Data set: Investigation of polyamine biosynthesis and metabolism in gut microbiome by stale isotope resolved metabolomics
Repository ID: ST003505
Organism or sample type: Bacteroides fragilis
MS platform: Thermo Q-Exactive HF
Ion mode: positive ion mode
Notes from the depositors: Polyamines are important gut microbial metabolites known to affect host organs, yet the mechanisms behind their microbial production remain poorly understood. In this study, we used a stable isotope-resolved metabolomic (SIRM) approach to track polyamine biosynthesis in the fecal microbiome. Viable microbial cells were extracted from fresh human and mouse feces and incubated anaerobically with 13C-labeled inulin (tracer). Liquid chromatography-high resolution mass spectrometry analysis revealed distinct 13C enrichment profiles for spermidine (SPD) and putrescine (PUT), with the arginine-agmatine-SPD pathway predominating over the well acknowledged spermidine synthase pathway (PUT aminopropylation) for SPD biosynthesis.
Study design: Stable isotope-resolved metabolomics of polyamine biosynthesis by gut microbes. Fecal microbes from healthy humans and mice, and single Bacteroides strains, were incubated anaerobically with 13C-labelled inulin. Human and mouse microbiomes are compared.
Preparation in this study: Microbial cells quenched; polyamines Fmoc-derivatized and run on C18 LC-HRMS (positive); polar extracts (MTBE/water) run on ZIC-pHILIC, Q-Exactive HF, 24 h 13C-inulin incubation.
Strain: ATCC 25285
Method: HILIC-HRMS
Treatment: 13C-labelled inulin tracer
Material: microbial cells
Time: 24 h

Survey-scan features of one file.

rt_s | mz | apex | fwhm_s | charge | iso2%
218 | 467.385 | 4.3e5 | 47 | - | -
218 | 504.424 | 2.8e5 | 25 | - | -
218 | 186.076 | 2.6e5 | 64 | - | -
218 | 338.318 | 2.5e5 | 36 | - | -
218 | 441.405 | 2.4e5 | 27 | - | -
218 | 351.177 | 2.3e5 | 8 | - | -
219 | 114.055 | 3.0e5 | 51 | - | -
219 | 366.373 | 6.3e5 | 54 | - | -
219 | 268.104 | 4.9e5 | 23 | - | -
222 | 104.071 | 7.7e5 | 10 | - | -
222 | 334.310 | 4.0e5 | 56 | - | -
222 | 114.067 | 2.5e5 | 18 | - | -
223 | 391.284 | 6.7e5 | 63 | - | -
223 | 304.874 | 2.8e5 | 2 | - | -
223 | 337.330 | 3.5e5 | 62 | - | -
224 | 675.676 | 1.3e6 | 21 | 1 | -
224 | 381.384 | 4.3e5 | 14 | - | -
224 | 241.155 | 2.4e5 | 28 | - | -
225 | 403.233 | 4.3e5 | 93 | - | -
225 | 389.112 | 2.8e5 | 26 | - | -
225 | 141.114 | 2.7e5 | 20 | - | -
226 | 107.071 | 9.1e5 | 6 | - | -
226 | 171.149 | 6.4e5 | 68 | - | -
226 | 304.176 | 2.9e5 | 18 | - | -
227 | 164.136 | 9.2e5 | 16 | 1 | -
227 | 324.217 | 5.2e5 | 15 | 1 | -
227 | 382.378 | 4.3e5 | 12 | 1 | -
227 | 290.269 | 3.5e5 | 65 | - | -
227 | 436.342 | 2.7e5 | 16 | - | -
228 | 208.191 | 4.0e5 | 11 | 1 | -
228 | 360.324 | 2.6e5 | 13 | 1 | -
228 | 181.163 | 2.2e5 | 15 | - | -
232 | 246.243 | 2.7e6 | 13 | 1 | -
232 | 231.170 | 1.5e6 | 11 | 1 | -
232 | 451.426 | 4.1e5 | 13 | - | -
232 | 205.144 | 2.4e5 | 14 | - | -
232 | 221.672 | 1.1e6 | 11 | 2 | -
232 | 101.080 | 9.5e5 | 17 | - | -
232 | 98.061 | 2.6e5 | 13 | - | -
232 | 187.127 | 2.2e5 | 28 | - | -
233 | 195.123 | 3.3e5 | 13 | - | -
233 | 304.874 | 2.2e5 | 5 | - | -
233 | 158.154 | 2.1e5 | 16 | - | -
234 | 425.410 | 5.5e5 | 11 | - | -
234 | 462.147 | 2.7e5 | 13 | 1 | -
235 | 180.160 | 2.1e6 | 16 | - | -
235 | 536.166 | 2.0e6 | 13 | 1 | 29
235 | 262.238 | 1.4e6 | 10 | 1 | -
235 | 610.184 | 5.6e5 | 16 | 1 | 38
235 | 89.060 | 4.6e5 | 16 | - | -
235 | 328.223 | 4.5e5 | 7 | 1 | -
235 | 111.092 | 3.2e5 | 23 | - | -
235 | 437.410 | 6.4e5 | 11 | 1 | -
235 | 168.123 | 3.5e5 | 7 | - | -
235 | 122.097 | 3.1e5 | 14 | - | -
235 | 679.538 | 2.3e5 | 6 | - | -
236 | 332.218 | 5.9e5 | 7 | - | -
236 | 244.191 | 4.6e5 | 10 | - | -
236 | 249.127 | 3.1e5 | 5 | - | -
236 | 652.403 | 2.8e5 | 8 | 1 | -
236 | 663.350 | 2.2e5 | 4 | - | -
237 | 217.155 | 2.3e6 | 5 | - | -
237 | 477.271 | 1.4e6 | 7 | 1 | -
237 | 151.097 | 8.9e5 | 6 | - | -
237 | 385.245 | 7.7e5 | 8 | - | -
237 | 302.207 | 4.1e5 | 7 | - | -
237 | 426.202 | 3.0e5 | 10 | - | -
237 | 302.196 | 7.0e5 | 7 | - | -
237 | 111.056 | 3.1e5 | 11 | - | -
237 | 110.060 | 2.8e5 | 5 | - | -
237 | 411.260 | 2.8e5 | 5 | - | -
238 | 134.081 | 1.6e6 | 4 | - | -
238 | 288.192 | 1.0e6 | 9 | - | -
238 | 131.118 | 8.9e5 | 4 | - | -
238 | 86.061 | 7.7e5 | 3 | - | -
238 | 79.022 | 7.7e5 | 3 | - | -
238 | 553.334 | 5.6e5 | 6 | - | -
238 | 106.087 | 5.5e5 | 6 | - | -
238 | 359.229 | 5.3e5 | 7 | - | -
238 | 129.102 | 4.5e5 | 13 | - | -
238 | 393.224 | 3.8e5 | 4 | - | -
238 | 368.229 | 3.8e5 | 5 | - | -
238 | 318.202 | 3.7e5 | 7 | - | -
238 | 427.255 | 3.6e5 | 7 | - | -
238 | 364.187 | 2.4e5 | 8 | - | -
238 | 247.112 | 2.1e6 | 5 | - | -
238 | 89.071 | 1.4e6 | 3 | - | -
238 | 274.176 | 1.4e6 | 5 | - | -
238 | 345.213 | 1.3e6 | 5 | - | -
238 | 326.207 | 1.1e6 | 5 | - | -
238 | 252.154 | 1.1e6 | 5 | - | -
238 | 530.298 | 1.1e6 | 7 | 1 | -
238 | 378.202 | 1.1e6 | 5 | 1 | -
238 | 74.061 | 7.6e5 | 4 | - | -
238 | 124.040 | 7.5e5 | 5 | - | -
238 | 360.192 | 7.5e5 | 5 | - | -
238 | 304.187 | 7.5e5 | 5 | - | -
238 | 116.071 | 7.0e5 | 20 | - | -
238 | 206.139 | 6.8e5 | 5 | - | -
238 | 300.192 | 6.2e5 | 5 | - | -
